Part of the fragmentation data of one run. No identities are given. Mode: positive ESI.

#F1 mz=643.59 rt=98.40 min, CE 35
220.92;7 256.17;5 257.25;5 335.29;9 336.49;14 337.57;8 345.40;5 383.12;6 415.40;5 457.97;5 459.35;16 491.85;10 521.44;7 523.22;10 533.55;8 559.24;9 594.70;7 608.91;8 613.72;7 626.37;28 627.40;100 643.57;8

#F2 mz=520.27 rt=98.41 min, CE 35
192.95;4 194.53;5 225.26;7 270.33;10 270.97;11 272.17;15 296.39;17 301.47;5 359.66;7 369.12;8 416.52;6 420.44;5 434.65;9 445.42;5 464.53;5 473.47;5 485.36;5 488.13;8 489.17;100 501.67;19 502.82;7 503.79;7

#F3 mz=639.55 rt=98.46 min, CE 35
271.01;5 291.29;6 311.14;6 333.28;5 335.37;5 369.25;23 371.37;22 373.34;8 387.23;19 389.22;100 401.18;5 405.41;5 406.89;68 449.16;5 493.37;6 509.16;5 565.30;8 579.38;7 603.56;11 611.60;35 621.45;86 622.47;5

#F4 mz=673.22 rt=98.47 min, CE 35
265.62;19 281.30;9 311.07;13 333.36;10 365.28;14 383.19;10 392.15;10 439.74;11 449.20;14 465.26;12 529.56;13 542.98;11 567.33;14 568.26;10 605.11;14 619.26;15 628.88;15 637.89;16 641.06;21 654.31;29 655.14;100 655.90;31

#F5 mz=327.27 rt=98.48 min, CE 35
96.94;2 98.00;1 130.08;1 143.00;2 155.00;2 155.98;1 157.63;1 199.12;1 214.17;3 228.17;2 249.22;3 250.29;7 268.43;1 282.23;100 292.30;4 297.12;1 310.17;76

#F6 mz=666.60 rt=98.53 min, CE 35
230.46;12 331.43;34 389.30;15 401.31;14 403.25;14 450.56;16 473.38;14 551.18;18 562.96;23 564.70;14 578.29;12 591.21;22 592.51;32 603.19;15 609.42;56 613.68;25 616.90;22 617.53;32 620.57;17 631.41;13 648.43;100 649.34;15

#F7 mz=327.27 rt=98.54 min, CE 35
130.97;2 144.00;1 213.08;2 227.21;2 228.11;2 249.09;2 250.14;4 282.28;100 292.33;1 297.08;1 300.30;1 309.32;4 310.22;57

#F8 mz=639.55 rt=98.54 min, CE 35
200.97;6 205.03;7 219.09;4 287.22;4 301.20;4 343.09;4 345.46;5 353.39;4 369.31;6 371.30;24 385.16;4 387.20;21 389.38;100 406.93;52 551.33;6 553.20;4 563.41;8 579.35;7 603.38;5 611.48;33 621.35;64 622.49;11

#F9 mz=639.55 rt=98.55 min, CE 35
246.99;7 282.24;100 333.47;13 369.26;15 370.23;10 371.25;13 388.39;14 389.33;27 390.38;22 406.49;9 407.53;24 573.65;8 580.51;7 591.26;19 594.10;8 594.72;67 604.42;9 605.37;16 611.52;9 612.58;29 621.47;52 622.53;69

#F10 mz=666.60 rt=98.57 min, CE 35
368.96;14 369.76;14 403.13;14 504.74;13 518.44;22 520.25;17 521.70;14 533.32;15 536.54;15 549.23;14 554.47;15 599.05;30 609.33;34 610.15;18 614.62;15 617.77;28 620.53;43 625.54;16 631.02;19 642.27;13 648.49;100 666.50;20

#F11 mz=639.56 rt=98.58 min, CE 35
191.02;5 274.69;6 311.23;6 334.93;5 369.19;9 371.27;22 373.35;6 379.25;7 387.15;20 389.31;100 406.39;7 407.04;27 429.95;8 437.28;6 439.36;6 467.12;9 493.23;6 509.35;11 595.58;7 603.55;10 611.68;34 621.50;98

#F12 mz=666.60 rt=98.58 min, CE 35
226.92;7 297.29;8 351.32;10 406.97;11 417.42;11 435.38;13 445.32;9 446.88;11 461.21;7 465.52;7 477.48;9 545.55;9 561.66;12 576.79;7 579.17;9 591.88;7 593.33;10 609.52;26 613.28;7 631.90;8 649.56;100 650.62;14

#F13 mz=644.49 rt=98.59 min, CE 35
257.06;2 265.06;3 269.38;2 300.76;2 301.46;3 308.04;2 309.03;5 335.43;5 336.40;3 337.41;3 353.06;3 397.29;2 459.26;9 523.13;7 539.27;6 563.06;2 583.18;4 593.38;2 598.54;2 608.84;2 626.29;6 627.27;100

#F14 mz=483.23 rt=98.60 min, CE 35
198.03;3 227.29;2 283.16;3 341.27;1 351.09;1 396.35;7 397.26;81 423.29;14 424.38;1 433.32;1 439.32;8 440.40;15 441.24;100 464.33;2 465.32;9 466.09;1

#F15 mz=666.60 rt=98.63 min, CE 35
271.09;13 279.42;13 311.27;16 337.18;12 359.38;9 361.21;13 401.35;15 419.33;16 495.31;24 509.05;9 512.26;11 519.40;11 585.78;8 592.98;10 607.36;22 609.28;51 610.17;15 614.59;17 618.58;10 631.60;31 639.76;12 649.41;100

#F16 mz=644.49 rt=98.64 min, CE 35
221.01;2 257.15;4 265.15;2 301.04;3 309.05;3 335.37;2 336.44;3 337.40;3 353.09;2 388.79;1 397.19;1 407.21;2 419.22;2 451.16;1 459.30;5 495.59;1 523.29;7 539.36;4 577.42;1 583.03;2 594.50;2 627.26;100

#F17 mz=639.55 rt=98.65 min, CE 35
247.30;12 282.35;100 333.31;7 335.38;6 370.31;10 371.23;10 372.35;22 388.20;16 389.22;42 390.28;22 406.90;37 407.87;14 430.17;8 520.25;9 590.98;9 594.58;74 597.47;9 611.60;17 612.61;15 621.48;24 622.59;79 623.29;18

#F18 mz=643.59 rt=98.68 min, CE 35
252.36;4 268.01;3 308.31;7 335.42;100 336.33;15 352.92;3 397.17;3 419.39;3 433.21;4 437.49;3 469.38;3 471.25;5 495.45;4 511.61;4 569.38;6 585.50;3 597.62;6 598.38;3 601.89;3 612.11;5 624.20;4 625.45;28

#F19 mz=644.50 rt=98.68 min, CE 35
221.18;2 257.04;2 265.10;2 300.98;6 308.61;2 309.24;1 335.40;4 336.28;3 337.37;1 345.06;1 353.07;2 371.17;1 419.20;1 441.28;1 459.33;6 495.43;1 523.17;12 539.27;2 577.26;1 583.29;4 625.81;2 627.34;100

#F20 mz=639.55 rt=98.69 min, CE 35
229.02;8 247.30;8 265.15;15 282.25;88 333.38;22 335.39;9 341.24;10 371.32;16 372.57;17 389.41;36 390.22;25 406.65;19 407.48;20 408.16;9 457.53;8 594.64;81 604.48;11 611.38;11 612.63;12 621.46;39 622.42;100 623.44;7

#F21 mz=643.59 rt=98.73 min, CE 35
335.51;100 336.38;19 337.47;10 360.42;7 372.30;6 429.94;9 438.51;6 458.55;5 485.33;5 555.60;5 569.60;6 571.58;5 581.62;7 585.19;10 594.47;5 602.43;6 607.30;6 608.32;9 611.36;6 625.43;37 626.44;11 643.49;18

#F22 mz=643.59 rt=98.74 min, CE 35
221.06;2 257.19;3 301.03;7 309.17;4 335.31;4 336.40;3 345.21;2 353.14;4 397.09;2 419.39;4 451.39;3 458.71;2 459.40;6 477.10;3 523.19;25 539.40;2 567.16;2 581.25;2 583.10;2 608.02;2 626.74;23 627.39;100

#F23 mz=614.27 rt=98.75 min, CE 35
221.23;4 283.28;4 306.58;7 307.48;20 308.31;10 309.46;7 333.47;4 353.24;4 415.25;14 509.31;4 540.27;4 546.79;4 564.98;6 565.59;4 567.66;13 572.26;17 573.23;9 578.22;6 583.18;4 595.70;20 596.44;24 597.36;100

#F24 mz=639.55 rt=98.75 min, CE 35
239.16;16 241.17;11 250.08;12 267.05;14 271.14;15 282.23;74 283.10;22 283.73;12 333.33;17 335.32;38 359.30;11 372.44;15 373.35;14 390.20;26 391.41;18 455.37;13 543.08;11 595.66;85 607.27;24 613.58;15 622.62;90 623.45;100

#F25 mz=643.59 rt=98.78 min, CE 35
217.32;5 308.21;12 335.46;100 336.39;16 356.11;6 372.23;11 375.48;5 378.06;5 415.23;9 421.16;5 437.23;5 439.22;6 494.85;6 513.02;6 566.48;5 583.40;5 597.25;6 607.69;7 625.15;29 625.93;20 626.90;6 643.84;6

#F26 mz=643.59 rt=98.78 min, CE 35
221.12;2 256.92;3 263.43;1 265.21;2 300.94;4 309.20;2 335.45;3 336.39;4 337.72;1 363.46;1 397.08;1 419.13;4 433.06;1 459.19;7 521.24;1 523.16;15 539.34;2 583.51;2 608.56;2 609.38;2 627.21;100

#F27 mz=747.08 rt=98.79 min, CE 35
375.38;18 416.68;16 455.27;22 461.29;19 467.25;33 493.23;41 507.37;19 509.02;17 510.85;33 531.33;16 611.28;49 639.52;30 655.79;21 671.20;18 687.25;23 700.63;20 701.50;33 702.45;30 714.31;22 715.29;19 728.02;64 729.11;100

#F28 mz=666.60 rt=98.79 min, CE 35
194.96;33 216.78;25 310.45;33 311.71;23 409.01;20 443.25;20 447.02;27 470.56;23 482.31;21 517.28;30 522.50;25 532.45;27 534.17;47 594.49;18 610.41;22 619.35;21 623.50;21 626.00;29 632.79;68 635.20;31 649.66;66 650.59;100

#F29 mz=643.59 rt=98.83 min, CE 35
220.85;1 256.71;1 257.35;1 265.13;2 301.09;6 309.29;3 335.51;5 336.43;5 353.20;1 371.15;2 397.23;2 433.22;3 459.22;8 477.08;2 482.03;2 520.87;2 523.17;31 539.28;1 595.13;1 603.10;1 625.65;2 627.21;100

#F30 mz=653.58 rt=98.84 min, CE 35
200.91;10 214.93;8 265.27;10 267.01;12 271.24;11 355.23;16 369.37;22 371.15;10 373.27;10 383.43;55 389.38;12 400.82;19 401.45;23 443.26;8 453.35;8 582.06;9 599.62;14 617.66;15 619.57;11 634.96;23 635.65;100 636.94;30

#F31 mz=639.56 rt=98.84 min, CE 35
282.36;21 283.32;16 295.23;12 304.20;14 333.49;35 335.26;11 389.31;11 390.27;35 391.24;26 407.75;14 409.00;12 525.19;10 565.10;16 567.34;27 595.07;21 595.69;100 605.26;19 612.62;11 613.64;16 622.45;18 623.38;45 624.46;26

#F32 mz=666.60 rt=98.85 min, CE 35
312.72;22 341.08;23 371.29;18 384.54;15 389.10;31 390.35;17 416.46;20 471.32;16 512.60;27 523.13;28 544.83;16 559.50;23 576.30;19 580.61;21 582.42;14 601.16;30 618.64;51 623.46;18 632.53;30 637.42;32 650.22;100 650.82;32

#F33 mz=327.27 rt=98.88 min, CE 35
108.87;1 116.93;1 128.81;1 130.97;2 145.95;1 155.04;1 213.08;1 214.11;3 228.05;2 249.30;4 250.19;6 268.27;1 281.19;1 282.24;100 292.38;1 309.42;5 310.28;52 327.05;1

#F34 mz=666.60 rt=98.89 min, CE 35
326.86;16 356.84;18 361.40;16 364.55;15 370.86;14 377.24;13 407.17;33 549.48;21 563.31;11 584.06;16 587.61;12 597.00;17 601.42;30 603.29;12 605.21;35 608.16;19 619.35;17 622.49;18 627.43;14 632.99;49 636.53;22 650.53;100

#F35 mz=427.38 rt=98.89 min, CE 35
138.99;5 185.02;100 202.47;5 203.07;28 237.07;3 257.40;3 267.15;5 281.22;3 295.20;6 296.67;26 305.05;5 311.12;3 315.04;52 320.91;4 323.17;4 337.07;3 342.78;4 353.37;4 357.20;3 367.50;3 380.93;6 409.19;30

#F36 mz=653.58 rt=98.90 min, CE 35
200.90;8 265.36;7 323.45;7 371.35;7 383.28;26 387.11;6 389.32;12 401.36;12 403.43;11 406.93;5 439.57;7 480.71;7 566.64;6 579.51;7 581.17;6 583.47;9 599.61;10 617.15;8 618.30;10 634.47;6 635.51;100 653.48;6

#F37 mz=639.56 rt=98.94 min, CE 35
186.88;10 253.14;7 293.19;5 351.36;8 369.32;24 371.30;40 373.35;6 383.09;6 387.17;15 389.24;81 391.38;7 405.34;6 406.98;71 411.71;6 553.41;10 565.50;7 581.39;16 582.93;9 593.55;11 603.56;9 611.64;51 621.55;100

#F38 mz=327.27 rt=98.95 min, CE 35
117.22;1 130.97;1 144.86;1 154.97;1 214.14;2 228.05;2 249.21;2 250.23;4 282.33;100 292.26;2 297.13;2 300.29;2 310.18;57

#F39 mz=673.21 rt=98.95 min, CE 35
264.61;8 309.16;10 353.39;11 397.36;8 412.72;9 418.53;10 419.30;18 523.20;9 566.99;10 567.97;9 571.21;9 596.23;13 605.44;16 613.47;17 626.78;24 627.72;12 629.44;13 637.64;10 638.52;14 654.61;42 655.41;100 656.33;16

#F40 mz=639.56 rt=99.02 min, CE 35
232.94;5 279.30;4 341.11;5 365.41;4 369.19;8 371.18;22 387.19;13 389.26;92 406.81;48 430.02;5 445.49;5 453.29;4 470.57;4 563.44;6 565.20;5 579.69;10 597.32;4 605.36;7 607.44;5 611.51;16 621.38;100 622.41;10

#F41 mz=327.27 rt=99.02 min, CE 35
130.17;1 140.94;1 154.97;1 214.10;3 228.08;4 249.30;3 250.25;5 282.22;100 292.36;2 300.42;2 310.17;66 311.28;1

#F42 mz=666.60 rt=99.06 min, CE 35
255.34;20 311.61;13 312.98;13 373.25;20 420.03;16 504.03;17 506.47;13 518.36;18 546.12;18 568.07;12 595.46;13 606.69;19 608.17;23 617.01;15 620.45;17 621.28;27 630.39;18 638.41;13 643.27;17 648.08;38 648.78;100 649.63;23

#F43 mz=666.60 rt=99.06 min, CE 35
277.15;12 297.20;11 339.24;11 349.39;16 387.16;12 389.18;25 401.35;19 429.19;14 439.58;17 445.76;15 537.18;21 579.55;26 593.34;19 607.40;19 609.36;18 611.55;12 621.56;12 631.43;18 635.51;13 648.62;16 649.62;100 650.62;18

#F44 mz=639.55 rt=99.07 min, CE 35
219.15;9 311.34;13 325.66;5 336.19;7 369.25;13 371.34;25 373.27;9 387.15;8 388.63;10 389.37;100 406.43;11 407.04;58 429.87;13 457.61;11 475.46;6 565.30;7 579.55;11 596.26;6 603.35;14 611.52;46 620.89;9 621.54;98

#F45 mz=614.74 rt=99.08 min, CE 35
253.02;3 265.09;4 271.04;3 287.04;3 307.44;15 308.78;3 314.86;5 375.24;8 397.09;3 409.96;4 415.26;14 479.14;16 538.05;4 547.53;3 555.17;4 568.86;8 569.63;4 572.39;4 579.03;9 583.23;12 596.07;4 597.33;100

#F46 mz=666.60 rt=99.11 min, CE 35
309.49;19 329.14;15 350.09;15 453.56;16 492.50;24 530.94;13 532.23;13 553.30;18 561.35;13 580.57;18 581.46;18 592.44;50 609.36;15 616.64;13 617.39;44 620.09;53 620.70;28 621.90;14 629.64;25 647.80;22 648.51;100 649.37;43

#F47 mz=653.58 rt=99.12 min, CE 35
167.31;5 208.99;5 265.22;14 299.24;6 341.38;7 355.24;7 369.27;14 383.29;39 385.06;6 389.17;17 401.28;13 407.30;5 435.19;7 439.31;6 443.36;9 471.47;7 475.29;8 572.43;6 583.31;9 599.56;11 618.30;6 635.49;100

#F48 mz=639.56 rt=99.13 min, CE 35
219.12;10 265.36;7 282.26;100 333.43;36 345.35;9 369.35;9 370.16;7 371.37;14 372.24;14 373.28;9 389.12;41 390.45;43 407.27;13 408.11;18 424.59;7 573.59;7 594.64;92 605.38;7 611.65;11 612.60;7 621.50;46 622.47;72

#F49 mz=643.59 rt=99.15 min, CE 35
214.97;8 335.45;100 336.53;47 365.01;12 370.99;10 391.22;8 395.28;11 436.15;8 447.30;12 455.38;9 471.56;10 509.27;11 551.21;9 558.06;8 567.32;8 569.58;27 583.31;8 594.50;12 607.77;14 625.31;48 626.34;18 643.60;46

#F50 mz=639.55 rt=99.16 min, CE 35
247.07;13 282.34;100 283.49;15 333.66;25 335.53;13 369.51;13 370.61;20 371.34;38 387.35;13 389.17;56 390.24;37 406.80;34 408.04;38 468.37;13 594.71;89 605.02;11 608.24;10 611.49;23 612.74;20 621.48;30 622.51;62 623.40;17

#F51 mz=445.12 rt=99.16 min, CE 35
134.91;15 153.00;14 153.99;14 155.05;26 191.08;21 226.01;23 249.48;31 297.22;15 314.19;15 341.25;25 353.38;22 391.24;17 399.28;37 408.71;15 409.51;13 415.62;14 417.42;40 426.49;49 427.47;47 428.92;100 429.58;22 436.37;27

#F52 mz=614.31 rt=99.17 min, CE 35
306.39;6 307.35;36 308.46;7 309.10;5 374.95;7 405.32;4 415.32;15 455.05;5 479.11;20 509.25;12 510.68;6 525.91;7 539.53;6 549.70;4 553.39;8 565.31;5 572.30;15 578.04;5 579.41;5 583.34;12 595.44;7 597.34;100

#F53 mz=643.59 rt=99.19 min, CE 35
267.01;4 295.87;6 311.38;4 335.38;100 336.42;27 390.44;4 486.42;5 531.62;3 536.75;5 549.67;4 562.39;3 569.77;6 573.25;4 580.18;4 583.38;4 597.57;10 599.54;5 606.92;8 625.27;38 626.71;5 643.31;7 643.92;5

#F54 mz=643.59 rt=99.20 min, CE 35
208.12;4 221.09;6 301.40;4 308.37;7 321.37;7 335.52;19 336.59;15 337.42;5 389.43;5 424.31;5 459.49;7 523.18;58 549.39;4 570.52;7 581.03;5 595.38;6 597.96;5 608.90;6 609.57;9 626.31;30 627.11;100 627.72;10

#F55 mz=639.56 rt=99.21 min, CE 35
247.16;16 282.22;92 333.31;15 335.49;10 347.32;8 369.42;8 370.48;10 371.32;13 372.35;13 389.29;49 390.36;38 406.68;19 407.57;22 594.69;100 604.94;10 608.64;9 609.44;8 611.52;18 612.64;15 621.40;49 622.54;66 623.42;14

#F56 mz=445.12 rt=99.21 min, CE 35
134.71;9 190.95;21 191.93;12 192.99;10 233.44;10 237.14;8 255.13;10 311.23;7 313.52;7 323.28;14 329.39;9 333.32;7 340.87;16 371.15;14 389.31;11 395.41;6 409.36;6 411.35;13 426.22;39 427.31;22 429.00;100 444.72;15

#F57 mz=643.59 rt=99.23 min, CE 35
283.19;6 335.44;100 336.48;20 371.15;10 373.28;8 403.32;5 447.39;5 455.58;6 468.59;6 481.44;7 484.14;6 500.96;6 505.54;6 511.38;5 533.19;6 569.13;6 594.20;8 597.63;9 600.48;5 625.33;44 626.42;16 643.53;19

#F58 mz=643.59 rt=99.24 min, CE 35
231.26;6 308.39;4 309.45;8 335.41;30 336.44;45 338.50;5 339.50;5 341.79;6 396.12;5 401.14;4 497.43;5 509.56;12 522.67;11 523.28;48 553.25;4 573.53;5 577.17;6 595.06;6 608.47;13 609.08;5 626.54;37 627.35;100

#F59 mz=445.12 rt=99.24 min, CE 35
134.86;10 136.15;7 136.85;11 192.20;9 193.18;10 227.06;8 233.31;9 254.89;8 259.45;6 261.90;9 298.79;7 329.10;10 331.28;7 357.29;15 360.75;12 371.06;19 389.19;13 399.71;8 409.58;19 426.54;18 427.47;19 429.15;100

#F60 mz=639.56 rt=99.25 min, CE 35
282.23;28 283.31;22 333.36;44 335.39;51 337.26;14 359.32;11 370.88;27 389.19;29 390.34;11 391.34;23 399.11;14 406.94;10 521.22;12 567.26;24 580.99;13 595.73;100 605.28;9 605.90;12 612.58;10 613.74;10 622.55;49 623.60;66

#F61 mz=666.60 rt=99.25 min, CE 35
204.92;11 240.56;12 404.21;14 406.15;19 449.55;9 462.04;11 481.24;9 506.45;15 536.19;15 547.26;13 579.08;17 587.07;14 598.06;14 615.27;21 618.81;17 622.47;21 632.88;41 635.22;10 640.11;21 640.71;18 650.21;100 651.13;42

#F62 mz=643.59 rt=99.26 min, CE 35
221.04;5 299.19;6 306.21;8 307.39;5 309.06;7 327.24;8 335.45;39 336.48;46 337.57;20 338.43;5 365.33;7 373.27;17 407.54;5 410.38;5 523.00;47 543.47;7 581.00;5 599.50;8 603.11;5 609.54;6 626.44;19 627.38;100

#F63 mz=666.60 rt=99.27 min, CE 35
187.09;24 254.81;19 277.09;26 309.35;22 337.01;20 367.18;29 453.20;20 477.90;39 532.80;27 543.64;21 549.26;24 562.36;29 601.43;23 622.47;20 623.42;20 625.29;25 627.60;30 632.36;37 633.45;34 637.17;18 650.50;100 651.50;30

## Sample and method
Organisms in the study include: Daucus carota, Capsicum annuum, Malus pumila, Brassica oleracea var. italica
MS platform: LTQ-FT (Thermo Fisher Scientific)
Sample: tissue: fruit; organism: Fragaria x ananassa; isolate: KDRI2022_SE62_KP015
Project: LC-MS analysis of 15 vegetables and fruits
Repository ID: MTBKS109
